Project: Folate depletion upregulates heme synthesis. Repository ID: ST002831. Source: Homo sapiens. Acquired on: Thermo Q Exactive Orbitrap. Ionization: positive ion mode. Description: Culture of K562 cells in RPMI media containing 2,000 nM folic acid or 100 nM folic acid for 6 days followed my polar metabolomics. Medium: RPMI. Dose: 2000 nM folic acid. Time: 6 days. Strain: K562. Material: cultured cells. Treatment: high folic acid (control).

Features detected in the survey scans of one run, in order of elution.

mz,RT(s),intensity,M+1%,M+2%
225.051,166,8.3e5,-,-
130.086,166,8.0e5,-,-
166.014,166,7.5e5,-,-
181.025,166,5.5e5,-,-
215.055,166,3.3e5,-,-
201.051,166,3.1e5,-,-
306.082,166,2.7e5,-,-
139.087,166,2.4e5,-,-
131.034,166,2.4e5,-,-
170.081,166,2.2e5,-,-
238.071,168,1.5e6,-,-
261.108,168,1.2e6,-,-
305.087,168,1.2e6,-,-
250.092,168,1.1e6,-,-
193.061,168,8.9e5,-,-
164.034,168,7.3e5,-,-
206.045,168,5.7e5,-,-
384.114,168,5.5e5,-,-
214.119,168,5.2e5,-,-
162.040,168,4.5e5,-,-
249.135,168,4.0e5,-,-
119.034,168,4.0e5,-,-
226.119,168,4.0e5,-,-
311.145,168,3.8e5,-,-
205.082,168,3.7e5,-,-
245.066,168,3.5e5,-,-
175.050,168,3.5e5,-,-
194.093,168,3.5e5,-,-
290.124,168,3.4e5,-,-
406.099,168,3.2e5,-,-
136.062,168,3.2e5,-,-
228.098,168,2.9e5,-,-
257.090,168,2.8e5,-,-
289.055,168,2.7e5,-,-
392.119,168,2.6e5,-,-
219.040,168,2.6e5,-,-
123.044,168,2.6e5,-,-
226.035,168,2.5e5,-,-
363.140,168,2.3e5,-,-
225.064,170,1.6e6,-,-
154.050,170,1.4e6,-,-
197.045,170,1.1e6,-,-
181.050,170,8.6e5,-,-
206.066,170,8.1e5,-,-
154.098,170,6.6e5,-,-
237.039,170,5.6e5,-,-
276.108,170,5.5e5,-,-
145.061,170,5.4e5,-,-
151.087,170,5.1e5,-,-
195.029,170,4.6e5,-,-
326.107,170,4.4e5,-,-
196.024,170,4.2e5,-,-
317.098,170,3.8e5,-,-
126.055,170,3.7e5,-,-
194.045,170,3.4e5,-,-
244.043,170,3.4e5,-,-
100.039,170,3.3e5,-,-
286.056,170,2.9e5,-,-
161.092,170,2.7e5,-,-
266.104,172,1.5e6,-,-
238.119,172,8.4e5,-,-
168.077,172,7.4e5,-,-
235.119,172,5.3e5,-,-
203.103,172,5.0e5,-,-
362.108,172,3.8e5,-,-
274.056,172,3.8e5,-,-
305.135,172,3.7e5,-,-
249.037,172,3.5e5,-,-
340.078,172,3.1e5,-,-
251.066,172,3.0e5,-,-
165.042,172,2.9e5,-,-
217.071,172,2.7e5,-,-
143.045,174,1.4e6,-,-
233.077,174,1.4e6,-,-
107.024,174,1.0e6,-,-
128.071,174,9.7e5,-,-
183.040,174,8.8e5,-,-
353.098,174,6.3e5,-,-
292.066,174,4.6e5,-,-
186.040,174,4.1e5,-,-
118.050,174,4.0e5,-,-
141.114,174,3.2e5,-,-
190.017,174,3.1e5,-,-
236.077,174,3.0e5,-,-
151.039,174,3.0e5,-,-
378.103,174,2.9e5,-,-
316.103,174,2.6e5,-,-
293.077,174,2.4e5,-,-
189.050,174,2.4e5,-,-
74.060,174,2.3e5,-,-
380.119,174,2.2e5,-,-
268.093,174,2.1e5,-,-
110.035,176,1.4e6,-,-
174.055,176,1.2e6,-,-
270.061,176,1.2e6,-,-
156.066,176,1.2e6,-,-
257.029,176,1.0e6,-,-
388.088,176,1.0e6,-,-
108.068,176,7.3e5,-,-
358.114,176,7.3e5,-,-
97.076,176,7.2e5,-,-
109.076,176,6.8e5,-,-
147.067,176,6.3e5,-,-
156.079,176,5.7e5,-,-
338.108,176,4.7e5,-,-
238.082,176,4.5e5,-,-
304.300,176,4.3e5,-,-
414.103,176,3.9e5,-,-
315.032,176,3.6e5,-,-
297.022,176,3.3e5,-,-
273.080,176,3.1e5,-,-
360.130,176,2.8e5,-,-
339.082,176,2.7e5,-,-
202.091,176,2.7e5,-,-
293.098,176,2.7e5,-,-
315.119,176,2.6e5,-,-
210.197,176,2.6e5,-,-
214.091,176,2.4e5,-,-
382.077,176,2.4e5,-,-
315.082,176,2.3e5,-,-
768.589,176,2.3e5,-,-
84.064,178,1.3e6,-,-
155.075,178,6.5e5,-,-
107.061,178,3.1e5,-,-
326.087,178,2.8e5,-,-
175.072,178,2.7e5,-,-
313.067,178,2.7e5,-,-
249.185,178,2.4e5,-,-
178.050,181,1.2e6,-,-
109.040,181,9.4e5,-,-
158.081,181,8.5e5,-,-
601.102,181,6.7e5,-,-
348.129,181,2.7e5,-,-
180.077,183,9.3e5,-,-
283.075,183,5.6e5,-,-
147.077,183,4.8e5,-,-
198.037,183,4.1e5,-,-
170.056,183,4.0e5,-,-
290.135,183,2.9e5,-,-
114.092,183,2.7e5,-,-
129.066,183,2.4e5,-,-
158.154,183,2.4e5,-,-
355.114,183,2.2e5,-,-
331.114,183,2.2e5,-,-
204.087,185,1.6e6,-,-
310.104,185,1.0e6,24,-
299.087,185,9.7e5,-,-
187.108,185,9.1e5,-,-
191.093,185,6.4e5,-,-
376.088,185,4.9e5,-,-
393.114,185,3.7e5,-,-
173.132,185,3.2e5,-,-
596.147,185,3.1e5,-,-
123.092,185,3.0e5,-,-
210.040,185,2.8e5,-,-
369.103,185,2.7e5,-,-
342.082,185,2.4e5,-,-
720.590,185,2.3e5,-,-
258.061,187,1.2e6,-,-
237.087,187,1.1e6,-,-
426.125,187,9.6e5,-,-
115.050,187,6.6e5,-,-
340.114,187,4.8e5,-,-
409.098,187,4.5e5,-,-
221.113,187,4.4e5,-,-
264.108,187,3.6e5,-,-
150.067,187,2.8e5,-,-
394.135,187,2.7e5,-,-
304.066,187,2.7e5,-,-
193.083,187,2.6e5,-,-
222.097,189,1.7e6,-,-
97.040,189,1.6e6,-,-
240.050,189,1.5e6,-,-
199.108,189,1.2e6,-,-
272.040,189,1.2e6,-,-
349.124,189,8.5e5,-,-
214.035,189,8.2e5,-,-
314.087,189,8.1e5,-,-
454.156,189,8.1e5,-,-
140.082,189,6.5e5,-,-
431.080,189,6.1e5,-,-
327.082,189,5.9e5,-,-
279.145,189,4.9e5,-,-
329.098,189,4.5e5,-,-
357.093,189,4.5e5,-,-
208.108,189,4.3e5,-,-
326.049,189,4.3e5,-,-
88.039,189,4.1e5,-,-
334.114,189,3.8e5,-,-
160.024,189,3.6e5,-,-
277.199,189,3.6e5,-,-
412.109,189,3.2e5,-,-
313.103,189,3.2e5,-,-
161.092,189,3.0e5,-,-
360.093,189,2.7e5,-,-
247.093,189,2.5e5,-,-
359.109,189,2.4e5,-,-
315.174,189,2.4e5,-,-
170.118,189,1.5e5,-,-
259.093,191,1.7e6,14,-
